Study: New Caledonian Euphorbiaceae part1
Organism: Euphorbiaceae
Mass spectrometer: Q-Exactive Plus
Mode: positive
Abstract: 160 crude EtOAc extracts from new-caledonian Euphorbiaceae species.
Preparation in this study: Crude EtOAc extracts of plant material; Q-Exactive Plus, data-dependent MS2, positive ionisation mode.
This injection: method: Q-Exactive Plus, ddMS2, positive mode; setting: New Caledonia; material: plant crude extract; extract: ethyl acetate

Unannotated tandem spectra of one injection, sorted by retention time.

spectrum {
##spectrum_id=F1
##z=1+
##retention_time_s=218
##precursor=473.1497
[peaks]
  55.9349 [5]
  114.0911 [10]
  182.0021 [17]
  224.0130 [31]
  237.9913 [8]
  249.9919 [55]
  250.9972 [4]
  268.0027 [100]
  269.0064 [4]
  353.0835 [11]
  368.1076 [16]
  371.0921 [10]
  386.1155 [9]
  399.0869 [10]
}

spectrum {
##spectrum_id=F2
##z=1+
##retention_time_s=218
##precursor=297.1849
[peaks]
  69.0703 [31]
  83.0495 [24]
  107.0855 [25]
  119.0854 [27]
  133.1011 [28]
  149.0959 [76]
  159.1163 [27]
  171.1166 [36]
  175.1116 [48]
  199.1110 [40]
  201.1271 [33]
  229.1223 [35]
  269.1893 [44]
  297.1846 [100]
}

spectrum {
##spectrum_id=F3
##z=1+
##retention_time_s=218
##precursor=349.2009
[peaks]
  95.0858 [15]
  107.0856 [18]
  121.1014 [17]
  123.0808 [9]
  135.0803 [100]
  137.0957 [9]
  149.0959 [38]
  177.0905 [13]
  189.1637 [9]
  201.1275 [17]
  285.1835 [10]
  313.1797 [24]
  331.1899 [25]
  349.2036 [14]
}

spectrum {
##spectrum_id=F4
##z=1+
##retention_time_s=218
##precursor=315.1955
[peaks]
  95.0858 [19]
  107.0858 [21]
  121.1011 [28]
  133.1007 [18]
  151.0752 [100]
  153.0179 [40]
  157.1011 [24]
  171.1165 [40]
  185.1322 [28]
  199.1116 [19]
  209.1324 [24]
  227.1778 [18]
  269.1896 [35]
  297.1848 [68]
}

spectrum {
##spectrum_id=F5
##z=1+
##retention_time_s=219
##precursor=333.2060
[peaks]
  69.0703 [10]
  95.0856 [10]
  107.0854 [9]
  119.0856 [9]
  123.0804 [12]
  145.1011 [11]
  149.0959 [8]
  151.0751 [100]
  161.0954 [9]
  171.1163 [10]
  199.1482 [9]
  245.1894 [27]
  269.1889 [10]
  297.1855 [14]
}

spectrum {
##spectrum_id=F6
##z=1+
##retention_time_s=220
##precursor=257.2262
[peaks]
  81.0702 [25]
  95.0857 [40]
  105.0700 [24]
  107.0857 [19]
  109.1012 [47]
  111.1167 [16]
  119.0855 [16]
  135.1164 [28]
  147.1165 [25]
  149.1321 [27]
  161.1322 [34]
  175.1476 [50]
  201.1632 [37]
  257.2256 [100]
}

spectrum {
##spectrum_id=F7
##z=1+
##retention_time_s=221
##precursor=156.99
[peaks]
  53.9397 [6]
  72.9376 [5]
  74.9380 [31]
  78.9974 [5]
  92.9484 [9]
  97.0078 [16]
  106.9920 [39]
  110.0713 [4]
  113.9636 [4]
  115.9640 [100]
  125.0024 [53]
  126.9552 [8]
  133.9500 [4]
  133.9743 [18]
}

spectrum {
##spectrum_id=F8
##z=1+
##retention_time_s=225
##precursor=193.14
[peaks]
  72.0448 [4]
  100.0759 [7]
  119.0491 [100]
  120.0524 [15]
  193.1414 [10]
}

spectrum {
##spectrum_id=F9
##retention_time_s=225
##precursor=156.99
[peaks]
  53.9397 [7]
  72.9376 [5]
  74.9380 [32]
  78.9974 [8]
  92.9483 [11]
  97.0078 [18]
  106.9921 [43]
  110.0712 [5]
  113.9637 [6]
  115.9641 [100]
  125.0024 [56]
  126.9553 [9]
  133.9502 [4]
  133.9744 [22]
}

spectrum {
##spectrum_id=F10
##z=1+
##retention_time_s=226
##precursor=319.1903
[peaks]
  121.1011 [20]
  151.0752 [3]
  159.0800 [3]
  163.0745 [3]
  165.0543 [100]
  165.0909 [4]
  166.0577 [4]
  181.0857 [3]
  191.1059 [3]
  205.0858 [5]
  215.1063 [12]
  251.1426 [3]
  283.1702 [3]
  319.1899 [24]
}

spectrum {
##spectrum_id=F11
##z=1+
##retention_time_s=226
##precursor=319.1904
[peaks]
  95.0858 [3]
  121.1012 [21]
  122.1044 [3]
  139.1115 [3]
  151.1114 [4]
  159.0802 [4]
  165.0544 [100]
  165.0908 [4]
  166.0578 [16]
  181.0854 [3]
  205.0856 [5]
  215.1062 [11]
  216.1099 [3]
  319.1900 [18]
}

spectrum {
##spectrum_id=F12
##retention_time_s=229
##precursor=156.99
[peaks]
  53.9397 [6]
  72.9375 [5]
  74.9380 [31]
  78.9974 [7]
  92.9483 [11]
  97.0078 [17]
  106.9921 [37]
  110.0714 [4]
  113.9638 [5]
  115.9641 [100]
  125.0024 [52]
  126.9554 [8]
  133.9500 [5]
  133.9744 [22]
}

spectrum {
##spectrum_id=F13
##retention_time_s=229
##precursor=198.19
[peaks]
  165.0543 [100]
  166.0576 [30]
}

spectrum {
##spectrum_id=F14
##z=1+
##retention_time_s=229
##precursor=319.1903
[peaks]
  95.0856 [3]
  121.1012 [21]
  159.0803 [3]
  165.0544 [100]
  165.0908 [5]
  166.0577 [3]
  189.0909 [3]
  191.0704 [2]
  199.1120 [3]
  200.1148 [3]
  205.0854 [6]
  215.1074 [9]
  283.1695 [3]
  319.1898 [33]
}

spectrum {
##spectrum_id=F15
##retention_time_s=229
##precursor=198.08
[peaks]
  165.0544 [100]
  166.0577 [20]
}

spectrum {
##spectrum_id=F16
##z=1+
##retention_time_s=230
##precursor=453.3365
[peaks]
  81.0704 [51]
  95.0859 [76]
  107.0858 [63]
  109.1013 [58]
  119.0855 [75]
  121.1010 [61]
  135.1169 [52]
  173.1324 [47]
  175.1480 [55]
  187.1477 [82]
  189.1636 [71]
  201.1636 [100]
  203.1787 [56]
  205.1585 [64]
}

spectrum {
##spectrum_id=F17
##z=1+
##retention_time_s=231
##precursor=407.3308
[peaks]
  95.0859 [50]
  107.0857 [36]
  119.0856 [54]
  121.1013 [34]
  133.1010 [33]
  145.1011 [56]
  159.1165 [58]
  173.1322 [57]
  175.1481 [30]
  177.1635 [41]
  187.1479 [68]
  189.1634 [36]
  201.1635 [100]
  205.1586 [41]
}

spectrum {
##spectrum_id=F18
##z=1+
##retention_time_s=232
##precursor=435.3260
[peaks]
  95.0858 [41]
  107.0856 [35]
  119.0855 [56]
  121.1011 [35]
  133.1013 [39]
  145.1009 [51]
  147.1168 [38]
  159.1165 [52]
  175.1478 [34]
  187.1477 [43]
  189.1635 [100]
  199.1479 [33]
  201.1637 [99]
  203.1788 [43]
}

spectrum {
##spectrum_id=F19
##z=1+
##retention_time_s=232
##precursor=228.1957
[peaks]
  55.0549 [20]
  67.0548 [33]
  69.0704 [20]
  81.0703 [38]
  83.0859 [38]
  93.0701 [9]
  95.0858 [100]
  97.1015 [21]
  109.1013 [57]
  119.0856 [11]
  133.1010 [11]
  155.0851 [9]
  175.1482 [19]
  212.0647 [9]
}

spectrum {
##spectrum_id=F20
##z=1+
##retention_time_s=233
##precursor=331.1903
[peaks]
  81.0703 [37]
  93.0701 [100]
  95.0857 [42]
  107.0856 [78]
  119.0855 [32]
  135.1164 [49]
  149.0960 [28]
  151.0750 [67]
  197.1320 [26]
  239.1793 [48]
  243.1736 [45]
  257.1898 [27]
  267.1740 [46]
  285.1837 [50]
}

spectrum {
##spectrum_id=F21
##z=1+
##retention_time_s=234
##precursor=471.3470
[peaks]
  63.9332 [40]
  95.0859 [23]
  107.0857 [27]
  119.0857 [36]
  121.1014 [22]
  133.1011 [24]
  145.1006 [23]
  161.1318 [22]
  175.1477 [36]
  177.1637 [48]
  187.1479 [38]
  189.1635 [33]
  201.1637 [81]
  205.1585 [100]
}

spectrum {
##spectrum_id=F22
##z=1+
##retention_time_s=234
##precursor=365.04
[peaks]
  107.0494 [6]
  277.0249 [2]
  286.0824 [7]
  289.0252 [5]
  290.0328 [2]
  291.0048 [2]
  305.0215 [4]
  306.0283 [100]
  307.0324 [7]
  321.0527 [21]
  333.0158 [42]
}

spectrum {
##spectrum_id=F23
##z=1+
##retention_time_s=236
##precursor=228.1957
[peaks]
  55.0550 [16]
  67.0548 [31]
  69.0704 [20]
  81.0704 [39]
  83.0859 [41]
  93.0702 [8]
  95.0859 [100]
  97.0650 [8]
  97.1015 [23]
  109.1014 [53]
  119.0854 [13]
  123.1169 [9]
  133.1011 [13]
  175.1481 [16]
}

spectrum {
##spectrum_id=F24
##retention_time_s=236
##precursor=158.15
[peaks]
  55.9351 [55]
  78.9976 [15]
  90.9481 [13]
  97.0080 [32]
  102.0917 [35]
  106.9922 [86]
  107.9507 [12]
  117.9597 [22]
  125.0026 [100]
  128.9508 [67]
  135.9453 [33]
  146.9613 [21]
  153.9559 [12]
  158.1539 [76]
}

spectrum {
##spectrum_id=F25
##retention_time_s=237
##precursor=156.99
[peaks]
  53.9398 [5]
  74.9381 [31]
  78.9974 [7]
  92.9484 [10]
  97.0079 [16]
  102.0916 [6]
  106.9922 [37]
  110.0716 [5]
  113.9640 [4]
  115.9642 [100]
  125.0025 [49]
  126.9555 [7]
  133.9501 [4]
  133.9746 [19]
}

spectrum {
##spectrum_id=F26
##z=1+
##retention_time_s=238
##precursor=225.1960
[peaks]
  55.0548 [3]
  61.0401 [10]
  83.0859 [13]
  100.1123 [85]
  101.1158 [3]
  143.1176 [19]
  156.9748 [3]
  225.1957 [100]
}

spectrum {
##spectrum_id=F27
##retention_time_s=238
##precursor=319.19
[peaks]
  95.0858 [3]
  121.1011 [13]
  135.0802 [6]
  165.0543 [100]
  166.0576 [3]
  181.0859 [3]
  191.0696 [6]
  207.1009 [4]
  215.1061 [13]
  229.1212 [4]
  251.1425 [6]
  283.1685 [5]
  301.1790 [3]
  319.1896 [24]
}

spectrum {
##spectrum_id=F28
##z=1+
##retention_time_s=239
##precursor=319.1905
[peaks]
  95.0859 [3]
  121.1012 [11]
  165.0544 [100]
  166.0577 [17]
  181.0863 [2]
  185.0960 [3]
  191.0699 [5]
  207.1014 [4]
  215.1064 [11]
  216.1100 [3]
  229.1220 [3]
  251.1427 [5]
  283.1694 [4]
  319.1900 [16]
}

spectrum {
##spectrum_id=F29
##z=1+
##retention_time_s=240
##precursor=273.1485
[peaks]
  69.0704 [6]
  121.0649 [5]
  147.0804 [5]
  159.0799 [7]
  171.0803 [16]
  185.0956 [11]
  213.0909 [8]
  227.1428 [100]
  228.1463 [10]
  237.1273 [11]
  240.1140 [5]
  255.1377 [51]
  256.1412 [5]
  273.1477 [5]
}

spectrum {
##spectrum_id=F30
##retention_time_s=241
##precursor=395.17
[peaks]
  57.0705 [2]
  98.0967 [100]
  99.1001 [3]
  114.0914 [2]
  182.1535 [13]
  294.0906 [2]
  311.1168 [57]
  312.1188 [2]
}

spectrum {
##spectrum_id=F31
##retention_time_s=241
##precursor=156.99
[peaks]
  53.9397 [5]
  72.9376 [4]
  74.9380 [28]
  78.9975 [7]
  92.9484 [10]
  97.0078 [17]
  106.9921 [35]
  110.0714 [4]
  113.9639 [4]
  115.9641 [100]
  125.0025 [48]
  126.9554 [7]
  133.9501 [4]
  133.9745 [18]
}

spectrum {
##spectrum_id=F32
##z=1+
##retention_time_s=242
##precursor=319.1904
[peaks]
  95.0858 [3]
  121.1012 [11]
  139.1112 [3]
  165.0544 [100]
  166.0572 [3]
  185.0961 [3]
  189.0913 [3]
  191.0701 [4]
  207.1017 [4]
  215.1062 [12]
  229.1220 [3]
  251.1427 [6]
  283.1693 [5]
  319.1900 [20]
}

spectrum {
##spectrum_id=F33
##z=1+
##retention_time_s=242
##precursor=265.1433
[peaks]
  64.0536 [19]
  64.0574 [11]
  71.0496 [38]
  121.0650 [15]
  149.0961 [11]
  151.0752 [5]
  159.0801 [10]
  177.0905 [100]
  178.0943 [6]
  185.0958 [12]
  205.0851 [16]
  219.1376 [12]
  221.1171 [10]
  247.1326 [49]
}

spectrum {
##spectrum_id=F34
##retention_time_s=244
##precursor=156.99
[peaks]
  53.9397 [5]
  72.9375 [4]
  74.9380 [32]
  78.9974 [8]
  92.9484 [11]
  97.0078 [16]
  106.9921 [43]
  110.0715 [5]
  113.9638 [4]
  114.9660 [4]
  115.9641 [100]
  125.0025 [53]
  126.9552 [7]
  133.9744 [21]
}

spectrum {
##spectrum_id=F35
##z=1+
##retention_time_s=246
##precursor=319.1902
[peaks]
  121.1010 [15]
  128.1373 [2]
  133.1011 [3]
  135.0799 [4]
  165.0542 [100]
  185.0958 [3]
  191.0705 [3]
  196.1729 [3]
  215.1063 [15]
  265.1946 [3]
  283.1700 [6]
  283.2052 [3]
  301.2153 [3]
  319.1891 [28]
}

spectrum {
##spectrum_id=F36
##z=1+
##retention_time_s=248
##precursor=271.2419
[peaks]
  81.0703 [31]
  95.0858 [37]
  105.0700 [29]
  107.0856 [32]
  109.1012 [39]
  121.1012 [38]
  135.1167 [26]
  149.1322 [26]
  161.1322 [36]
  175.1479 [43]
  187.1478 [23]
  201.1635 [30]
  215.1790 [33]
  271.2413 [100]
}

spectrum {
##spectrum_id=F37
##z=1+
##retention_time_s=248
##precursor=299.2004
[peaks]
  69.0705 [21]
  95.0858 [21]
  107.0856 [26]
  109.1012 [20]
  133.1010 [18]
  135.0803 [55]
  145.1010 [25]
  159.1163 [21]
  187.1115 [30]
  189.1271 [75]
  190.1308 [21]
  201.1266 [20]
  257.1900 [19]
  299.2001 [100]
}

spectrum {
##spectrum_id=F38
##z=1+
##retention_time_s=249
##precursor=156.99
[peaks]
  53.9397 [4]
  74.9380 [29]
  78.9975 [6]
  92.9483 [10]
  97.0078 [16]
  106.9921 [35]
  110.0714 [4]
  113.9637 [5]
  114.9659 [4]
  115.9641 [100]
  125.0025 [47]
  126.9553 [7]
  133.9502 [3]
  133.9745 [20]
}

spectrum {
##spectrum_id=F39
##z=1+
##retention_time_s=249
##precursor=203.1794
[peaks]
  81.0703 [19]
  84.9599 [25]
  93.0702 [11]
  95.0858 [46]
  105.0701 [21]
  107.0858 [32]
  109.1014 [36]
  119.0855 [26]
  121.1015 [21]
  123.1170 [12]
  133.1012 [23]
  147.1166 [48]
  161.1319 [22]
  203.1794 [100]
}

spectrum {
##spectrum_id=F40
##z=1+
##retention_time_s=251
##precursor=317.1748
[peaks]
  97.0650 [16]
  109.1013 [31]
  135.0803 [23]
  137.0959 [18]
  151.0752 [8]
  151.1116 [30]
  159.0802 [39]
  165.0544 [100]
  165.0908 [11]
  179.1064 [19]
  191.1064 [11]
  205.0858 [19]
  215.1065 [8]
  317.1745 [40]
}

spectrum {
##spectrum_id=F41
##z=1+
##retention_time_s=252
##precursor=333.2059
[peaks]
  81.0705 [19]
  93.0700 [27]
  95.0857 [22]
  107.0857 [33]
  119.0859 [21]
  121.1010 [36]
  137.0960 [100]
  151.1114 [53]
  163.0749 [39]
  177.0905 [43]
  203.1431 [24]
  231.1378 [63]
  315.1953 [62]
  333.2061 [88]
}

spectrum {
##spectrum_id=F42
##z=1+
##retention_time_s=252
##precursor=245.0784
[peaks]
  56.9654 [10]
  157.1012 [7]
  161.0971 [5]
  175.0749 [12]
  175.1115 [6]
  189.0907 [6]
  190.0619 [5]
  199.1120 [21]
  203.0698 [23]
  209.0957 [14]
  212.0825 [11]
  217.1225 [100]
  227.1065 [24]
  245.0798 [27]
}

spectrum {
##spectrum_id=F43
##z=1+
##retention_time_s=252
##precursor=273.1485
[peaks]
  69.0705 [6]
  121.0648 [6]
  147.0803 [6]
  159.0805 [9]
  171.0803 [15]
  185.0960 [9]
  187.0752 [5]
  213.0912 [12]
  227.1429 [100]
  228.1464 [9]
  237.1272 [12]
  255.1378 [79]
  256.1413 [7]
  273.1479 [11]
}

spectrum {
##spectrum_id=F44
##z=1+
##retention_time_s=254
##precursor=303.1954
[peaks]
  69.0705 [31]
  95.0858 [17]
  119.0853 [18]
  131.0861 [16]
  133.1011 [18]
  145.1011 [19]
  159.1166 [36]
  173.0963 [16]
  173.1326 [17]
  191.1064 [55]
  193.1224 [22]
  215.1792 [54]
  225.1645 [16]
  243.1741 [100]
}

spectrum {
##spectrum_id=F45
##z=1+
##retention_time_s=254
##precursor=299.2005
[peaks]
  69.0703 [23]
  107.0856 [24]
  109.1012 [24]
  119.0854 [20]
  135.0803 [100]
  145.1009 [29]
  159.1164 [22]
  171.1166 [22]
  187.1112 [33]
  189.1270 [52]
  201.1271 [27]
  257.1899 [23]
  281.1892 [23]
  299.2004 [99]
}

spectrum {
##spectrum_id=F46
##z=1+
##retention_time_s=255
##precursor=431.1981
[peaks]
  119.0606 [3]
  165.0910 [4]
  195.0911 [11]
  220.0867 [100]
  221.0897 [6]
  237.1132 [21]
  313.1444 [51]
  314.1475 [7]
  431.1974 [88]
}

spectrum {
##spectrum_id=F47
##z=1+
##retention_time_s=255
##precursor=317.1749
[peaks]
  97.0651 [14]
  109.1013 [30]
  135.0803 [8]
  137.0957 [15]
  151.1116 [27]
  159.0802 [40]
  165.0544 [100]
  165.0910 [9]
  179.1063 [18]
  191.1066 [9]
  199.1114 [9]
  205.0856 [17]
  239.1433 [7]
  317.1744 [37]
}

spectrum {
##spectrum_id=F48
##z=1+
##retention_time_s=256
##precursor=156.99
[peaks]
  53.9397 [4]
  63.9300 [4]
  72.9376 [4]
  74.9380 [32]
  78.9975 [6]
  92.9484 [12]
  97.0078 [13]
  106.9921 [31]
  110.0713 [4]
  113.9638 [4]
  115.9641 [100]
  125.0025 [44]
  126.9554 [6]
  133.9745 [19]
}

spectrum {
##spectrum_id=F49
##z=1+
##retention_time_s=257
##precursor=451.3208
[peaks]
  81.0703 [65]
  95.0858 [68]
  107.0857 [76]
  109.1013 [59]
  119.0857 [100]
  121.1012 [87]
  133.1011 [78]
  145.1009 [68]
  159.1165 [79]
  173.1325 [62]
  187.1479 [83]
  199.1482 [68]
  201.1636 [96]
  213.1635 [58]
}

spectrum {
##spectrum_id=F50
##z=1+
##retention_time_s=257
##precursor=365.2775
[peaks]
  67.9530 [2]
  79.0549 [2]
  83.0863 [3]
  126.0526 [85]
  208.9442 [2]
  240.2320 [68]
  241.2354 [4]
  262.2138 [40]
  307.2716 [100]
  308.2760 [11]
  365.2781 [8]
}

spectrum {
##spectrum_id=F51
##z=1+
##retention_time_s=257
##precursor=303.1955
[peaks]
  95.0857 [1]
  121.1013 [4]
  135.0801 [1]
  149.0596 [14]
  149.0961 [2]
  151.0386 [1]
  175.1120 [4]
  187.1117 [1]
  189.0911 [2]
  199.1115 [10]
  201.1272 [1]
  243.1743 [1]
  267.1740 [1]
  303.1952 [100]
}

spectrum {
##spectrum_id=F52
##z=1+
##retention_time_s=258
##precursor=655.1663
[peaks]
  123.0442 [18]
  141.0543 [21]
  151.0390 [17]
  169.0494 [28]
  183.0648 [21]
  193.0500 [17]
  271.0233 [16]
  377.0654 [100]
  395.0764 [15]
  405.0597 [18]
  455.1020 [16]
  471.1015 [15]
  499.1039 [21]
  517.1136 [22]
}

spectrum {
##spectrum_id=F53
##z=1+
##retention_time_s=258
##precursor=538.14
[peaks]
  131.0492 [13]
  132.0572 [26]
  160.0517 [20]
  161.0597 [35]
  192.0779 [16]
  257.0440 [100]
  258.0477 [25]
  285.0388 [12]
  286.0463 [43]
  287.0536 [47]
  445.0908 [16]
  446.0939 [13]
  477.1166 [15]
  478.1227 [13]
}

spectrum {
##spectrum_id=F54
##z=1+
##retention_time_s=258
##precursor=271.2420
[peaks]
  81.0704 [22]
  95.0859 [32]
  105.0701 [18]
  107.0857 [20]
  109.1014 [34]
  119.0856 [19]
  121.1013 [28]
  123.1168 [19]
  135.1167 [23]
  161.1323 [20]
  175.1480 [24]
  201.1640 [18]
  215.1793 [26]
  271.2417 [100]
}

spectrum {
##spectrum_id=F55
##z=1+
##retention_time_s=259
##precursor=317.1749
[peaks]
  97.0650 [13]
  109.1012 [39]
  121.1013 [10]
  137.0960 [20]
  151.1116 [34]
  159.0802 [40]
  163.0385 [12]
  165.0544 [100]
  165.0907 [13]
  179.1070 [23]
  191.1068 [14]
  205.0856 [20]
  215.1064 [9]
  317.1743 [48]
}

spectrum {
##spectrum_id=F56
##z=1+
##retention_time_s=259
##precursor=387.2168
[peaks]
  55.0184 [57]
  105.0700 [9]
  107.0492 [25]
  107.0858 [15]
  119.0857 [9]
  149.0960 [14]
  151.0751 [66]
  173.0955 [15]
  175.1113 [16]
  199.1112 [9]
  205.0860 [100]
  229.1225 [8]
  297.1845 [27]
  341.2106 [88]
}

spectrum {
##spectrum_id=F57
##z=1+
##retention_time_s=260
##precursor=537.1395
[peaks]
  132.0569 [9]
  160.0523 [3]
  161.0595 [12]
  191.0703 [6]
  192.0780 [7]
  257.0440 [100]
  258.0475 [6]
  285.0380 [10]
  286.0464 [16]
  287.0538 [19]
  323.0551 [6]
  445.0893 [7]
  477.1187 [15]
  537.1402 [24]
}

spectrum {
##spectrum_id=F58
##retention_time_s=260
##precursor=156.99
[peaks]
  53.9397 [4]
  72.9376 [3]
  74.9380 [30]
  78.9975 [5]
  92.9484 [10]
  97.0079 [13]
  106.9921 [28]
  110.0714 [3]
  113.9639 [4]
  114.9650 [3]
  115.9642 [100]
  125.0025 [40]
  126.9554 [5]
  133.9745 [20]
}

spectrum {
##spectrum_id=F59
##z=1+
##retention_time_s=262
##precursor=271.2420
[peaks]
  81.0702 [24]
  95.0858 [33]
  105.0700 [18]
  107.0857 [21]
  109.1013 [33]
  121.1011 [25]
  123.1167 [18]
  135.1166 [27]
  149.1323 [17]
  161.1322 [21]
  175.1478 [24]
  201.1634 [19]
  215.1790 [30]
  271.2415 [100]
}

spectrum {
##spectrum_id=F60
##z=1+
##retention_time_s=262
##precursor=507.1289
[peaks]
  131.0492 [9]
  151.0752 [14]
  162.0671 [28]
  257.0441 [100]
  258.0492 [9]
  285.0386 [15]
  286.0467 [71]
  287.0539 [28]
  387.0858 [15]
  415.0807 [69]
  416.0847 [12]
  432.0821 [11]
  447.1074 [49]
  507.1259 [10]
}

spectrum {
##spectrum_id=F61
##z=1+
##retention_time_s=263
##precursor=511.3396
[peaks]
  64.0511 [10]
  114.0920 [1]
  162.0285 [1]
  171.9180 [1]
  201.2512 [1]
  243.8623 [1]
  246.8264 [1]
  260.8986 [1]
  511.3394 [100]
}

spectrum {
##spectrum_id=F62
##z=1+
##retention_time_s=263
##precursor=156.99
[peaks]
  53.9398 [4]
  72.9376 [3]
  74.9380 [30]
  78.9974 [5]
  92.9484 [10]
  97.0079 [13]
  106.9921 [29]
  110.0714 [4]
  113.9639 [4]
  114.9654 [2]
  115.9642 [100]
  125.0025 [38]
  126.9554 [4]
  133.9746 [21]
}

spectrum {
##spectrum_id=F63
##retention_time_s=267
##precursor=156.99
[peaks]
  53.9397 [4]
  72.9376 [4]
  74.9380 [32]
  78.9974 [6]
  92.9484 [10]
  97.0078 [12]
  106.9921 [30]
  110.0714 [4]
  113.9637 [3]
  114.9663 [3]
  115.9641 [100]
  125.0025 [38]
  126.9552 [5]
  133.9745 [21]
}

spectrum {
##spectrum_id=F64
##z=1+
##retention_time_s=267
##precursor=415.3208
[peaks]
  69.0703 [12]
  81.0703 [59]
  83.0858 [10]
  95.0858 [87]
  107.0855 [11]
  109.1013 [40]
  121.1013 [12]
  123.1169 [35]
  133.1008 [12]
  135.1167 [10]
  137.1323 [100]
  147.1165 [15]
  161.1322 [9]
  201.1636 [12]
}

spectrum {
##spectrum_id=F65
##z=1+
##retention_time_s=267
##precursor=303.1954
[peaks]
  95.0857 [1]
  109.1013 [1]
  121.1012 [2]
  149.0596 [17]
  150.0629 [1]
  175.0751 [2]
  187.1111 [1]
  199.1115 [12]
  200.1151 [1]
  201.1268 [1]
  213.1270 [1]
  267.1745 [2]
  285.1843 [1]
  303.1951 [100]
}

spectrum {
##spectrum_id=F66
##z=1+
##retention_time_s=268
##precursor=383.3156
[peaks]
  57.0705 [82]
  67.0548 [66]
  69.0704 [42]
  71.0861 [29]
  79.0548 [24]
  81.0703 [91]
  83.0859 [41]
  93.0703 [43]
  95.0858 [100]
  107.0856 [40]
  109.1014 [63]
  121.1012 [55]
  135.1166 [37]
  149.1325 [30]
}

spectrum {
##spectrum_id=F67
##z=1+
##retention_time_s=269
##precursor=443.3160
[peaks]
  57.0704 [9]
  67.0547 [11]
  69.0705 [13]
  81.0703 [71]
  83.0858 [13]
  95.0858 [100]
  109.1013 [40]
  121.1011 [10]
  123.1169 [43]
  135.1166 [9]
  137.1324 [98]
  147.1165 [8]
  217.1223 [13]
  263.1283 [9]
}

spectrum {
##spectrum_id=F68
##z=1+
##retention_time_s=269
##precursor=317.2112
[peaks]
  107.0856 [23]
  109.1013 [9]
  119.0856 [10]
  121.1010 [15]
  131.0857 [10]
  135.0803 [100]
  149.0961 [10]
  165.0546 [11]
  171.1171 [9]
  173.1325 [12]
  175.1118 [10]
  187.1112 [13]
  213.1275 [10]
  253.1947 [12]
}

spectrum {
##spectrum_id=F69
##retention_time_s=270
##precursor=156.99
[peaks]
  53.9397 [3]
  72.9376 [3]
  74.9380 [31]
  78.9974 [4]
  92.9484 [11]
  97.0078 [11]
  106.9921 [25]
  110.0713 [4]
  113.9640 [3]
  114.9664 [3]
  115.9641 [100]
  125.0025 [35]
  126.9555 [5]
  133.9745 [20]
}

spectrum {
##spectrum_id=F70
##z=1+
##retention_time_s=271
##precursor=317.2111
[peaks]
  107.0857 [17]
  135.0803 [44]
  147.1165 [17]
  171.1166 [53]
  175.1115 [22]
  187.1115 [15]
  197.1323 [21]
  199.1115 [100]
  199.1477 [20]
  200.1148 [22]
  211.1476 [21]
  253.1948 [35]
  271.2052 [16]
  299.2000 [37]
}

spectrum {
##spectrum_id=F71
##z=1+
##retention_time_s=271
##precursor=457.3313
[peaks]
  57.0706 [11]
  63.9342 [12]
  67.0549 [9]
  69.0705 [9]
  81.0703 [61]
  83.0859 [9]
  95.0858 [94]
  109.1014 [41]
  123.1169 [48]
  135.1167 [8]
  137.1324 [100]
  171.1172 [8]
  213.1269 [11]
  215.1426 [10]
}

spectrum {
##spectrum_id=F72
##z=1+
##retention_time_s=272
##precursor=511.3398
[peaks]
  73.9945 [1]
  114.0914 [1]
  158.9549 [1]
  160.0235 [1]
  305.0513 [1]
  324.8564 [1]
  457.9213 [1]
  467.3496 [27]
  468.3555 [4]
  511.3394 [100]
}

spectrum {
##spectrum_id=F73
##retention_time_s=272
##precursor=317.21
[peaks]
  60.0450 [19]
  95.0858 [14]
  107.0857 [15]
  135.0804 [15]
  171.1166 [51]
  175.1118 [21]
  183.1166 [13]
  197.1322 [23]
  199.1116 [100]
  199.1477 [21]
  211.1477 [18]
  253.1952 [39]
  271.2050 [15]
  299.2004 [43]
}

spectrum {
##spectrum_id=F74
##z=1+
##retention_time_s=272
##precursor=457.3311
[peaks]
  57.0706 [10]
  67.0548 [11]
  69.0704 [14]
  81.0703 [74]
  83.0859 [11]
  95.0858 [100]
  96.0890 [9]
  109.1013 [40]
  123.1169 [44]
  137.1324 [97]
  138.1358 [16]
  213.1272 [9]
  215.1431 [11]
  407.1507 [15]
}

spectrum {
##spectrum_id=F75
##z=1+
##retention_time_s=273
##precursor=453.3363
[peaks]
  95.0858 [81]
  107.0858 [73]
  109.1014 [46]
  119.0855 [70]
  121.1013 [70]
  133.1012 [62]
  145.1011 [59]
  159.1170 [64]
  161.1324 [43]
  175.1482 [49]
  187.1481 [71]
  189.1636 [79]
  201.1637 [100]
  215.1794 [43]
}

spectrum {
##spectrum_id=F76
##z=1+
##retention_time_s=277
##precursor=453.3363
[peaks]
  95.0858 [91]
  107.0857 [68]
  119.0855 [89]
  121.1012 [61]
  133.1011 [66]
  145.1010 [69]
  147.1168 [55]
  159.1164 [66]
  161.1322 [56]
  175.1482 [59]
  187.1479 [77]
  189.1638 [89]
  201.1636 [100]
  203.1792 [59]
}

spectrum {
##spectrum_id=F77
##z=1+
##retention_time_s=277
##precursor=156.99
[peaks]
  53.9398 [3]
  63.9300 [3]
  72.9376 [4]
  74.9380 [30]
  78.9975 [4]
  92.9484 [11]
  97.0078 [9]
  106.9921 [24]
  110.0714 [3]
  113.9637 [4]
  115.9641 [100]
  125.0025 [32]
  126.9552 [4]
  133.9745 [20]
}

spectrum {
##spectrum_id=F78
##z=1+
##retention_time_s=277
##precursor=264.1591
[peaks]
  57.0705 [15]
  93.0337 [5]
  95.0495 [21]
  111.0442 [10]
  123.0441 [99]
  124.0474 [3]
  149.0232 [23]
  166.0497 [100]
  167.0530 [4]
  264.1592 [17]
}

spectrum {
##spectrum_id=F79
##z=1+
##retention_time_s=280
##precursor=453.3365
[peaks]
  95.0858 [82]
  107.0857 [95]
  109.1013 [78]
  119.0855 [79]
  121.1011 [95]
  133.1011 [85]
  135.1169 [56]
  159.1165 [67]
  173.1321 [61]
  175.1478 [85]
  187.1478 [59]
  201.1635 [100]
  213.1636 [69]
  215.1792 [86]
}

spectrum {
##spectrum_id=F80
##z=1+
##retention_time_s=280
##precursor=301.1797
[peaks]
  97.0649 [4]
  99.0806 [2]
  109.1013 [4]
  119.0854 [3]
  135.0803 [2]
  149.0595 [11]
  175.1115 [7]
  189.0907 [3]
  197.1321 [2]
  199.1115 [9]
  215.1063 [3]
  227.1428 [3]
  255.2100 [4]
  301.1794 [100]
}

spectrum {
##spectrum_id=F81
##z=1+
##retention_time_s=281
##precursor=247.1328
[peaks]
  159.0803 [28]
  161.0958 [4]
  175.0751 [4]
  176.0832 [5]
  177.0908 [13]
  187.0751 [35]
  201.1272 [8]
  204.0783 [6]
  205.0858 [8]
  205.1219 [4]
  211.1112 [4]
  219.1376 [22]
  229.1224 [7]
  247.1326 [100]
}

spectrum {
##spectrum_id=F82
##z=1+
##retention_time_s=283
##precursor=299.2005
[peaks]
  93.0702 [30]
  95.0858 [23]
  107.0858 [64]
  109.1013 [24]
  119.0856 [31]
  121.1012 [65]
  133.1011 [24]
  135.0804 [100]
  145.1010 [27]
  149.0959 [48]
  159.1166 [32]
  163.1116 [32]
  201.1272 [27]
  299.2002 [42]
}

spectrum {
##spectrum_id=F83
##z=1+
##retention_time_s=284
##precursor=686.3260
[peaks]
  355.0995 [10]
  357.1147 [65]
  371.1311 [9]
  373.1115 [9]
  375.1255 [59]
  387.1249 [23]
  389.1409 [61]
  407.1512 [16]
  453.1723 [26]
  520.1915 [24]
  521.1989 [9]
  657.3246 [100]
  658.3239 [16]
  686.3268 [60]
}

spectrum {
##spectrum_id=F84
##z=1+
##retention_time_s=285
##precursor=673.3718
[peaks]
  74.9271 [2]
  85.9860 [2]
  130.0164 [2]
  163.0387 [30]
  164.0428 [3]
  182.0529 [2]
  353.1415 [2]
  629.3797 [12]
  630.3864 [2]
  673.3716 [100]
}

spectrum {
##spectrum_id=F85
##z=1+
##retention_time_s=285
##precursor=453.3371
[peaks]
  63.9121 [38]
  81.0703 [42]
  95.0858 [70]
  107.0857 [62]
  119.0855 [67]
  121.1012 [62]
  133.1010 [53]
  145.1010 [54]
  159.1167 [58]
  161.1323 [42]
  175.1477 [38]
  187.1478 [53]
  189.1635 [63]
  201.1637 [100]
}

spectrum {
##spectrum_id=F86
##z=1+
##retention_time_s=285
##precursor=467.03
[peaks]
  107.0856 [4]
  149.0957 [5]
  225.7599 [4]
  242.1136 [4]
  264.7391 [4]
  275.0110 [7]
  311.0840 [4]
  335.0306 [44]
  341.2686 [5]
  361.9707 [9]
  385.0080 [18]
  386.2978 [6]
  392.9903 [100]
  467.0239 [30]
}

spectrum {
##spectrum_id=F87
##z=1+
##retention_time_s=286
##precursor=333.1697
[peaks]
  59.0498 [6]
  97.0650 [6]
  99.0807 [22]
  203.0704 [6]
  207.0653 [6]
  221.0806 [28]
  233.0808 [7]
  235.0961 [9]
  247.0963 [21]
  275.1282 [7]
  283.1331 [7]
  297.1492 [6]
  315.1602 [9]
  333.1695 [100]
}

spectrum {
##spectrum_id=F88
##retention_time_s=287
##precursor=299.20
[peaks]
  93.0703 [30]
  95.0860 [33]
  107.0858 [48]
  109.1012 [34]
  119.0857 [31]
  121.1012 [50]
  135.0803 [74]
  145.1012 [28]
  149.0958 [33]
  163.1116 [27]
  175.1120 [32]
  185.1325 [34]
  217.1222 [100]
  299.2005 [82]
}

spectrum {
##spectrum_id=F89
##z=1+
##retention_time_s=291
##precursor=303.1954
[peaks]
  95.0859 [53]
  107.0858 [60]
  119.0856 [60]
  121.1013 [56]
  159.1166 [58]
  161.1323 [53]
  173.1323 [52]
  187.1116 [46]
  189.1273 [100]
  215.1791 [56]
  243.1740 [47]
  257.1896 [45]
  259.2054 [71]
  285.1846 [65]
}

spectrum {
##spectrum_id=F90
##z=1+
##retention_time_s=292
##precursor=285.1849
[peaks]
  93.0702 [64]
  105.0702 [63]
  107.0858 [96]
  119.0856 [100]
  121.1013 [66]
  131.0855 [57]
  135.0803 [64]
  145.1011 [69]
  159.1168 [88]
  161.1325 [66]
  171.1166 [58]
  173.1324 [56]
  189.1273 [64]
  285.1843 [95]
}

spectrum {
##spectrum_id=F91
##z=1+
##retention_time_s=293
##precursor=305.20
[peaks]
  95.0859 [83]
  107.0859 [89]
  119.0856 [87]
  120.0891 [65]
  121.1013 [80]
  145.1013 [64]
  160.1202 [72]
  162.1358 [71]
  174.1358 [66]
  189.1276 [76]
  190.1307 [100]
  216.1828 [72]
  260.2088 [99]
  286.1882 [96]
}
